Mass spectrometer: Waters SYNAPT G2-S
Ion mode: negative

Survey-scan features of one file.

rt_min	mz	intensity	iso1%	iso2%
2.11	232.976	2.1e2	-	-
2.14	218.008	2.3e2	-	-
2.20	141.022	2.5e2	-	-
2.20	283.267	3.9e2	-	-
2.24	82.957	2.1e2	-	-
2.28	141.020	3.5e2	-	-
2.31	255.231	2.1e2	-	-
2.32	82.957	2.2e2	-	-
2.32	172.961	2.8e2	-	-
2.33	255.233	3.2e2	-	-
2.33	232.927	3.1e2	-	-
2.36	154.950	2.0e2	-	-
2.43	255.234	3.3e2	-	-
2.48	223.028	1.9e2	-	-
2.49	59.017	2.2e2	-	-
2.56	172.961	2.1e2	-	-
2.56	255.236	3.2e2	27	-
2.56	218.008	2.0e2	-	-
2.58	116.975	1.9e2	-	-
2.65	255.236	2.0e2	-	-
2.72	284.267	2.0e2	-	-
2.76	218.007	2.0e2	-	-
2.76	283.263	8.1e2	-	-
2.76	255.233	3.8e2	-	-
2.82	82.957	2.2e2	-	-
2.83	141.020	3.6e2	-	-
2.84	116.975	2.4e2	-	-
2.91	82.957	2.9e2	-	-
2.92	218.008	2.4e2	-	-
2.93	172.960	2.4e2	-	-
2.93	283.269	2.2e2	-	-
2.97	218.008	2.4e2	-	-
2.98	232.926	1.8e2	-	-
2.99	154.949	2.6e2	-	-
3.01	172.960	2.2e2	-	-
3.04	283.266	3.3e2	-	-
3.08	154.950	3.0e2	-	-
3.09	172.960	2.8e2	-	-
3.20	149.988	4.3e2	-	-
3.20	224.060	4.5e3	10	11
3.24	82.957	2.1e2	-	-
3.25	59.017	1.9e2	-	-
3.26	255.233	3.2e2	-	-
3.26	283.260	2.2e2	-	-
3.27	116.975	2.0e2	-	-
3.27	141.019	4.0e2	-	-
3.28	59.017	2.4e2	-	-
3.37	172.960	2.1e2	-	-
3.39	255.237	2.0e2	-	-
3.39	154.951	2.8e2	-	-
3.40	116.977	2.3e2	-	-
3.40	232.926	2.0e2	-	-
3.42	255.234	3.8e2	-	-
3.43	82.958	2.6e2	-	-
3.45	218.009	2.1e2	-	-
3.45	172.961	2.1e2	-	-
3.47	255.235	2.9e2	-	-
3.49	283.264	4.4e2	-	-
3.51	283.267	3.5e2	-	-
3.52	172.960	2.4e2	-	-
3.52	116.976	2.1e2	-	-
3.57	255.234	3.2e2	-	-
3.59	255.232	2.0e2	-	-
3.67	141.020	3.7e2	-	-
3.70	173.016	2.3e2	-	-
3.74	255.234	4.2e2	-	-
3.80	59.017	1.8e2	-	-
3.84	284.267	2.0e2	-	-
3.84	172.960	2.2e2	-	-
3.86	82.958	2.7e2	-	-
3.88	154.951	2.1e2	-	-
3.89	172.961	2.3e2	-	-
3.93	82.957	2.0e2	-	-
3.96	172.961	2.2e2	-	-
4.00	283.264	5.5e2	-	-
4.00	255.233	4.5e2	-	-
4.08	82.957	2.4e2	-	-
4.13	154.950	2.0e2	-	-
4.14	172.960	2.4e2	-	-
4.22	141.019	3.0e2	-	-
4.23	255.233	2.9e2	-	-
4.24	173.015	2.1e2	-	-
4.26	172.960	2.8e2	-	-
4.29	283.264	5.0e2	-	-
4.29	82.957	2.0e2	-	-
4.32	283.264	4.2e2	-	-
4.33	59.016	3.0e2	-	-
4.35	284.267	2.6e2	-	-
4.36	232.926	2.2e2	-	-
4.38	172.960	2.1e2	-	-
4.39	59.016	2.2e2	-	-
4.45	82.957	2.2e2	-	-
4.48	141.020	4.9e2	-	-
4.48	59.016	2.0e2	-	-
4.50	141.019	3.0e2	-	-
4.50	232.976	2.2e2	-	-
4.52	154.951	2.8e2	-	-
4.53	172.959	1.9e2	-	-
4.56	59.017	2.3e2	-	-
4.57	283.264	4.8e2	-	-
4.62	141.019	2.8e2	-	-
4.64	172.960	2.6e2	-	-
4.67	154.949	2.1e2	-	-
4.69	283.263	7.2e2	20	-
4.73	178.054	1.9e2	-	-
4.78	172.959	2.6e2	-	-
4.81	255.233	4.7e2	-	-
4.89	154.950	2.3e2	-	-
4.90	141.019	2.6e2	-	-
4.93	232.924	2.4e2	-	-
4.97	172.960	2.5e2	-	-
5.07	255.233	3.0e2	28	-
5.11	82.957	2.5e2	-	-
5.12	141.019	3.3e2	-	-
5.14	218.008	2.0e2	-	-
5.15	154.950	2.8e2	-	-
5.17	232.925	2.2e2	-	-
5.21	154.950	1.9e2	-	-
5.22	59.017	2.0e2	-	-
5.25	141.019	4.4e2	-	-
5.36	154.951	2.0e2	-	-
5.40	82.958	2.3e2	-	-
5.43	232.925	2.3e2	-	-
5.45	218.008	1.9e2	-	-
5.47	116.976	3.2e2	-	-
5.54	283.263	5.0e2	-	-
5.54	255.232	3.8e2	-	-
5.56	141.020	2.9e2	-	-
5.57	283.263	4.1e2	-	-
5.67	232.926	1.8e2	-	-
5.68	172.959	2.7e2	-	-
5.71	283.264	5.9e2	-	-
5.74	255.233	3.1e2	-	-
5.85	201.027	1.9e2	-	-
5.86	283.264	4.3e2	-	-
5.87	59.017	2.4e2	-	-
5.93	141.019	3.4e2	-	-
5.98	283.262	6.0e2	-	-
5.99	154.949	2.1e2	-	-
6.01	255.231	3.2e2	-	-
6.03	82.957	2.3e2	-	-
6.05	232.923	2.0e2	-	-
6.09	172.959	2.3e2	-	-
6.11	255.230	2.7e2	-	-
6.11	232.923	2.1e2	-	-
6.21	172.959	2.5e2	-	-
6.25	82.957	2.8e2	-	-
6.25	223.030	2.3e2	-	-
6.25	154.948	2.4e2	-	-
6.26	218.006	1.8e2	-	-
6.29	116.975	1.9e2	-	-
6.30	283.263	5.3e2	-	-
6.32	255.232	3.4e2	-	-
6.34	232.923	2.2e2	-	-
6.35	154.950	2.1e2	-	-
6.38	218.006	2.0e2	-	-
6.44	283.264	5.9e2	-	-
6.48	283.263	3.8e2	-	-
6.58	172.958	2.5e2	-	-
6.59	255.234	2.6e2	-	-
6.59	218.006	1.9e2	-	-
6.62	116.975	2.1e2	-	-
6.70	154.951	2.6e2	-	-
6.71	232.928	2.0e2	-	-
6.71	141.021	4.2e2	-	-
6.73	255.235	2.9e2	-	-
6.73	96.974	2.2e2	-	-
6.79	116.976	1.9e2	-	-
6.80	82.958	1.9e2	-	-
6.83	232.978	2.1e2	-	-
6.84	59.017	2.3e2	-	-
6.89	154.951	2.6e2	-	-
6.91	232.927	2.8e2	-	-
6.92	255.233	3.2e2	-	-
6.93	116.976	1.9e2	-	-
6.96	172.960	3.8e2	-	-
6.97	141.020	3.7e2	-	-
7.00	283.265	6.0e2	-	-
7.10	283.263	4.6e2	-	-
7.11	283.264	5.4e2	-	-
7.13	255.233	3.0e2	-	-
7.15	283.263	3.7e2	-	-
7.17	82.958	1.9e2	-	-
7.18	141.020	3.1e2	-	-
7.20	218.007	2.0e2	-	-
7.21	172.960	2.3e2	-	-
7.27	255.234	4.0e2	-	-
7.31	283.265	4.2e2	-	-
7.33	232.926	2.3e2	-	-
7.37	141.019	3.9e2	-	-
7.40	283.263	4.7e2	-	-
7.43	172.960	2.3e2	-	-
7.44	59.017	1.8e2	-	-
7.45	141.020	3.6e2	-	-
7.46	154.950	2.9e2	-	-
7.60	141.019	3.7e2	-	-
7.61	283.263	4.9e2	-	-
7.62	172.960	2.2e2	-	-
7.62	232.924	1.9e2	-	-
7.64	174.993	1.9e2	-	-
